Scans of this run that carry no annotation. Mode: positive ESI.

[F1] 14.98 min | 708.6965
59.0610 / 100
495.2684 / 19
207.0758 / 15
207.0522 / 7
663.4475 / 6
551.3229 / 6
439.1999 / 5

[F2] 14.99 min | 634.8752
265.2713 / 100
264.2679 / 73
266.2742 / 33
226.9501 / 32
90.9770 / 28
158.9635 / 21
283.2816 / 11
362.9246 / 11
82.0654 / 11
253.2716 / 5
616.6227 / 5
252.2668 / 4

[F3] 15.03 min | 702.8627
226.9504 / 100
90.9769 / 83
158.9633 / 58
430.9117 / 35
362.9250 / 29
294.9355 / 6
156.8615 / 5
164.9393 / 4
149.0955 / 4
64.9027 / 4
103.9630 / 4

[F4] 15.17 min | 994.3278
239.0944 / 100
225.0425 / 77
221.0840 / 73
295.1026 / 49
369.1212 / 41
299.0612 / 40
167.0552 / 35
149.0446 / 33
91.0577 / 29
73.0474 / 23
281.0506 / 12
227.0218 / 9
313.1128 / 5
283.0307 / 5
285.0093 / 4

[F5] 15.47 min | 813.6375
184.0730 / 100
813.6336 / 40
86.0969 / 17
125.0002 / 5

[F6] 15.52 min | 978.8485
100.1123 / 100
83.0859 / 14
74.0969 / 6

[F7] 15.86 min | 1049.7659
195.0358 / 100
184.0730 / 82
116.9681 / 54
86.0968 / 11
124.9997 / 7

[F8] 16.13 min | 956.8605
100.1123 / 100
74.0969 / 15
83.0859 / 14

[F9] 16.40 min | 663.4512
495.2638 / 100
439.2018 / 54
327.0774 / 53
383.1400 / 48
607.3870 / 44
663.4512 / 42
551.3319 / 37
57.0706 / 18
495.3401 / 6

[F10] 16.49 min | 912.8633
264.2679 / 100
894.8598 / 23
614.6223 / 19
82.0655 / 7
392.3880 / 5

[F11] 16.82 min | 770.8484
226.9512 / 100
90.9770 / 74
158.9638 / 69
430.9120 / 37
362.9249 / 25
548.7534 / 9
76.1014 / 7
376.7885 / 6
607.1669 / 6
220.1833 / 6
62.0740 / 6

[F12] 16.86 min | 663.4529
495.2649 / 100
383.1393 / 53
439.2017 / 50
607.3898 / 44
327.0778 / 42
551.3272 / 28
663.4532 / 26
57.0705 / 14
323.1563 / 5
80.9683 / 4

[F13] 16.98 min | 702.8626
226.9508 / 100
90.9770 / 84
158.9637 / 60
430.9104 / 33
362.9255 / 32
294.9369 / 4

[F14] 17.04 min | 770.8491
226.9510 / 100
90.9770 / 67
158.9640 / 52
430.9110 / 27
362.9245 / 25
294.9379 / 6
690.0627 / 6
689.1727 / 5
498.9005 / 5
188.9518 / 5

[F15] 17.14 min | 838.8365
226.9508 / 100
158.9636 / 58
90.9770 / 56
430.9118 / 39
565.5177 / 31
362.9243 / 8
142.8184 / 7
551.5052 / 6
237.2726 / 6
498.9013 / 6

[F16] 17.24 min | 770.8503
226.9508 / 100
90.9770 / 95
158.9638 / 62
430.9109 / 43
362.9256 / 31
640.5825 / 6
469.1547 / 6
220.9826 / 5
62.0585 / 5

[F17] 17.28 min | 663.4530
495.2647 / 100
439.2033 / 58
327.0758 / 44
383.1397 / 44
551.3275 / 35
607.3882 / 35
663.4530 / 32
57.0705 / 9
180.9828 / 4
298.2960 / 4

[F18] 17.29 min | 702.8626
226.9510 / 100
90.9770 / 86
158.9637 / 63
430.9128 / 37
362.9259 / 31
294.9388 / 6

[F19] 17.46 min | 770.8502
226.9509 / 100
90.9769 / 80
158.9634 / 54
430.9124 / 31
362.9246 / 24
498.9009 / 8
567.8505 / 5
95.9022 / 5
53.9996 / 4
357.3081 / 4

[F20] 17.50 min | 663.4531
495.2650 / 100
439.2021 / 60
327.0781 / 53
383.1382 / 51
607.3905 / 40
663.4524 / 31
551.3312 / 28
57.0705 / 14
323.1588 / 6
495.1901 / 4

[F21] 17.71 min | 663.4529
495.2659 / 100
439.2019 / 57
327.0771 / 48
383.1390 / 39
607.3896 / 37
663.4517 / 35
551.3276 / 22
57.0705 / 14
495.1902 / 5

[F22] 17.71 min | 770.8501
226.9507 / 100
90.9770 / 89
158.9635 / 74
430.9134 / 27
362.9254 / 25
628.2379 / 7
66.0000 / 6

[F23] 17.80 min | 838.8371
226.9511 / 100
90.9770 / 75
158.9635 / 58
206.9077 / 48
430.9117 / 36
362.9256 / 13
551.5028 / 8
565.5210 / 8
171.9544 / 6
693.7253 / 6
138.1779 / 5

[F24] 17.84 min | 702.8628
226.9508 / 100
90.9769 / 81
158.9637 / 52
430.9139 / 36
362.9271 / 31
226.9270 / 5
294.9375 / 5

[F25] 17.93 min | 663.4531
495.2643 / 100
383.1397 / 56
327.0784 / 48
607.3896 / 47
439.2021 / 45
663.4480 / 36
551.3275 / 24
57.0704 / 17
495.1920 / 5
445.7251 / 5
323.1579 / 5

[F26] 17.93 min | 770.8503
226.9509 / 100
90.9770 / 83
158.9635 / 57
362.9261 / 27
430.9143 / 25
217.9712 / 6
761.2954 / 5

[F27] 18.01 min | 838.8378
226.9509 / 100
90.9770 / 65
158.9638 / 52
430.9118 / 37
206.9222 / 20
206.8980 / 19
362.9232 / 10
498.8971 / 9
565.5164 / 9
776.4018 / 6
432.7657 / 6
528.6318 / 6
412.9154 / 5

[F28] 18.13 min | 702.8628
226.9510 / 100
90.9770 / 71
158.9637 / 58
362.9249 / 34
430.9133 / 33
294.9380 / 6
498.8997 / 4

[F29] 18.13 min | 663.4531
495.2647 / 100
439.2021 / 54
607.3865 / 41
327.0774 / 39
383.1403 / 38
663.4510 / 34
551.3313 / 24
57.0704 / 19
254.9384 / 4
630.7427 / 4

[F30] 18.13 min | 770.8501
226.9512 / 100
90.9770 / 75
158.9640 / 53
430.9121 / 32
362.9258 / 26
341.6837 / 6
358.2227 / 5
411.6800 / 5
678.8377 / 5

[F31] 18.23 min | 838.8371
226.9508 / 100
90.9770 / 71
158.9639 / 59
430.9130 / 34
565.5138 / 10
362.9272 / 9
566.8862 / 8
579.5183 / 6

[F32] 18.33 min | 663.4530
495.2650 / 100
439.2025 / 58
607.3889 / 48
383.1386 / 46
327.0780 / 46
663.4493 / 42
551.3235 / 29
57.0705 / 14
251.0463 / 4

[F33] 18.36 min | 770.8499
226.9509 / 100
90.9770 / 82
158.9637 / 73
430.9093 / 35
362.9254 / 32
498.8975 / 7
588.9758 / 7
444.4404 / 6
315.7583 / 6
265.1668 / 5
95.9809 / 4

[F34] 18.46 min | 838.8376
226.9511 / 100
90.9770 / 61
158.9638 / 41
430.9117 / 34
362.9259 / 10
566.8846 / 7
498.9017 / 7
219.8195 / 5
439.7015 / 5
136.8958 / 4
111.0784 / 4

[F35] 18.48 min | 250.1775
250.1774 / 100
207.0419 / 16
207.0645 / 12
153.1174 / 4
58.8987 / 4

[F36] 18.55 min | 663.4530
495.2651 / 100
327.0774 / 54
439.2026 / 54
607.3915 / 50
663.4523 / 41
383.1409 / 39
551.3254 / 26
57.0705 / 17
459.1376 / 4
532.5739 / 4
355.7373 / 4

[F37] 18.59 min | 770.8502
226.9508 / 100
90.9769 / 83
158.9633 / 63
430.9114 / 35
208.0417 / 28
362.9243 / 26
403.2545 / 5
105.1201 / 4

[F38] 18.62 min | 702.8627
226.9509 / 100
90.9769 / 73
158.9635 / 63
430.9110 / 30
362.9257 / 29

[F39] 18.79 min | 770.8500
226.9509 / 100
90.9769 / 73
158.9637 / 53
362.9247 / 26
430.9118 / 19
498.9039 / 6
392.4306 / 5

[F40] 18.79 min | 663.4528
495.2657 / 100
439.2024 / 54
607.3909 / 38
383.1396 / 38
327.0764 / 33
663.4506 / 32
551.3278 / 21
57.0705 / 15

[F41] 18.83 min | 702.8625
226.9509 / 100
90.9771 / 87
158.9639 / 62
430.9126 / 37
362.9253 / 34
226.9273 / 5

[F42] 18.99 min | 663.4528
495.2659 / 100
439.2024 / 64
327.0765 / 48
383.1380 / 43
607.3902 / 42
663.4517 / 41
551.3266 / 30
57.0706 / 18
213.2576 / 4
200.9057 / 4
64.9405 / 4
178.8951 / 4

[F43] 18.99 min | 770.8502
226.9509 / 100
90.9771 / 76
158.9640 / 64
430.9119 / 25
362.9267 / 24
331.8637 / 5
505.1816 / 5
330.1696 / 4
80.8710 / 4

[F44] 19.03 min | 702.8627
226.9509 / 100
90.9770 / 75
158.9638 / 52
430.9127 / 35
362.9245 / 29
208.0454 / 13
294.9382 / 5

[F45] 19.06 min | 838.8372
226.9510 / 100
90.9769 / 59
158.9637 / 56
430.9149 / 38
208.9148 / 23
362.9234 / 8
566.8848 / 7
160.8062 / 7
302.2020 / 6
108.9723 / 5
316.3317 / 5

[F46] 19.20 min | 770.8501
226.9510 / 100
90.9770 / 100
158.9639 / 76
430.9158 / 35
362.9268 / 33
498.9005 / 6
207.8172 / 6
63.9813 / 5
203.8822 / 5

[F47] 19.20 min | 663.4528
495.2647 / 100
439.2027 / 48
383.1393 / 44
327.0761 / 42
663.4492 / 37
607.3900 / 35
551.3276 / 30
57.0705 / 14
323.1590 / 5
98.9713 / 5

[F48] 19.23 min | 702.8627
226.9509 / 100
90.9770 / 76
158.9637 / 63
430.9123 / 43
362.9263 / 33
208.0395 / 12

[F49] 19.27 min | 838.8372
226.9506 / 100
90.9771 / 60
158.9641 / 37
430.9132 / 33
362.9245 / 15
566.8857 / 9
226.9265 / 8
354.8055 / 5
498.8989 / 5
790.3177 / 5
113.8770 / 4
745.1876 / 4
466.2883 / 4
75.9975 / 4
665.1824 / 4

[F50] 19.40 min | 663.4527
495.2642 / 100
439.2022 / 60
607.3895 / 58
327.0777 / 40
663.4526 / 38
551.3237 / 36
383.1389 / 32
57.0707 / 8
323.1604 / 5
120.9474 / 5
403.7980 / 4
390.1529 / 4
168.9035 / 4

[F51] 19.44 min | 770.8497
226.9510 / 100
90.9769 / 73
158.9636 / 72
362.9247 / 40
430.9116 / 29
246.8048 / 6
598.3450 / 5
266.9973 / 4

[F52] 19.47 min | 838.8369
226.9509 / 100
90.9769 / 65
158.9635 / 52
430.9115 / 24
208.9175 / 18
362.9232 / 8
498.8994 / 6
565.5176 / 5
211.1074 / 5

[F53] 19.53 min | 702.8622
226.9508 / 100
90.9769 / 79
158.9635 / 64
430.9110 / 37
362.9257 / 33
294.9379 / 9

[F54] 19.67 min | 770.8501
226.9510 / 100
90.9770 / 73
158.9635 / 64
362.9280 / 35
430.9131 / 28
208.0389 / 19
226.9740 / 6
143.1289 / 4
362.9727 / 4

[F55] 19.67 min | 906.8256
226.9507 / 100
90.9769 / 41
158.9639 / 41
430.9142 / 22
498.9000 / 16
362.9252 / 15
566.8809 / 6
287.9850 / 4
65.0255 / 4

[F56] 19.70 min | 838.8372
226.9508 / 100
90.9771 / 62
158.9637 / 52
430.9125 / 36
362.9251 / 23
498.8999 / 8
226.9740 / 6
566.8871 / 5
530.8071 / 5

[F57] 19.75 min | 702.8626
226.9508 / 100
90.9770 / 69
158.9638 / 65
362.9260 / 39
430.9128 / 33
208.9152 / 7

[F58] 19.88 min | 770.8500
90.9770 / 100
226.9509 / 100
158.9635 / 67
362.9256 / 27
430.9122 / 24
365.1755 / 5
511.4465 / 5
430.1926 / 5
506.7191 / 4
213.0126 / 4
560.4714 / 4
405.4037 / 4

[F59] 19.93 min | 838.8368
226.9509 / 100
90.9770 / 67
158.9638 / 55
430.9125 / 30
362.9241 / 19
566.8773 / 6
205.9477 / 5

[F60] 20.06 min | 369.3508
369.3497 / 100
161.1320 / 25
147.1164 / 24
81.0703 / 23
109.1013 / 21
95.0860 / 20
135.1165 / 18
121.1013 / 11
175.1482 / 11
83.0861 / 10
107.0856 / 9
69.0704 / 9
149.1325 / 8
105.0704 / 6
93.0702 / 5
67.0549 / 5
119.0858 / 5
232.9798 / 5

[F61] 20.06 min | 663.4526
495.2642 / 100
439.2028 / 59
327.0772 / 54
383.1394 / 45
607.3809 / 35
663.4515 / 29
551.3253 / 27
57.0705 / 15
607.2862 / 6
323.1596 / 5
282.2007 / 4
159.8262 / 4

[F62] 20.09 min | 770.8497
226.9508 / 100
90.9769 / 82
158.9635 / 61
362.9254 / 26
430.9131 / 26
498.9021 / 6
328.7292 / 5
344.7969 / 5
150.0435 / 4

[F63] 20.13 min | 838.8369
226.9510 / 100
90.9769 / 64
158.9638 / 51
430.9127 / 27
362.9245 / 17
498.8983 / 9
566.8832 / 4

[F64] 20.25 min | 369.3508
369.3490 / 100
161.1322 / 34
147.1168 / 29
95.0856 / 27
135.1164 / 21
109.1011 / 21
81.0702 / 21
232.9801 / 13
133.1009 / 13
149.1324 / 9
107.0858 / 9
121.1008 / 8
67.0547 / 7
175.1485 / 7
93.0700 / 7
123.1170 / 6
83.0857 / 6
203.1790 / 5

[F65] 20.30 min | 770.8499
226.9509 / 100
90.9770 / 81
158.9636 / 59
430.9128 / 36
362.9267 / 28
498.8988 / 6

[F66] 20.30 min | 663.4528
495.2664 / 100
439.2023 / 59
327.0786 / 46
607.3905 / 45
383.1404 / 40
663.4441 / 33
551.3245 / 25
57.0706 / 13
323.1580 / 8
495.1909 / 7
126.9934 / 5
277.7487 / 5
78.9927 / 5
245.9115 / 5

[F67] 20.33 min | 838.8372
226.9511 / 100
90.9771 / 55
158.9637 / 49
430.9126 / 31
362.9253 / 17
498.9011 / 12
566.8885 / 9

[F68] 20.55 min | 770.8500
226.9512 / 100
90.9770 / 77
158.9637 / 71
362.9283 / 36
430.9109 / 31
498.9024 / 6
460.8140 / 4

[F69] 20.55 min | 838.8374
226.9510 / 100
90.9770 / 56
158.9638 / 53
430.9136 / 35
362.9246 / 17
498.9060 / 5
691.0403 / 4

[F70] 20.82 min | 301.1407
301.1400 / 100
164.9200 / 11
120.0695 / 2
58.0394 / 2
51.9557 / 2

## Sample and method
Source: Homo sapiens
MS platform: Q-Exactive HF
Study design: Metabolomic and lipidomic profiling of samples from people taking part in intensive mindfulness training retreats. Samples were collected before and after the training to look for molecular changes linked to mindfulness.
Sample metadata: treatment: before mindfulness training (control); time: before training
Study: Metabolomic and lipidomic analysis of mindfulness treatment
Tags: Metabolomics, lipidomics, LC-MS, mindfulness meditation
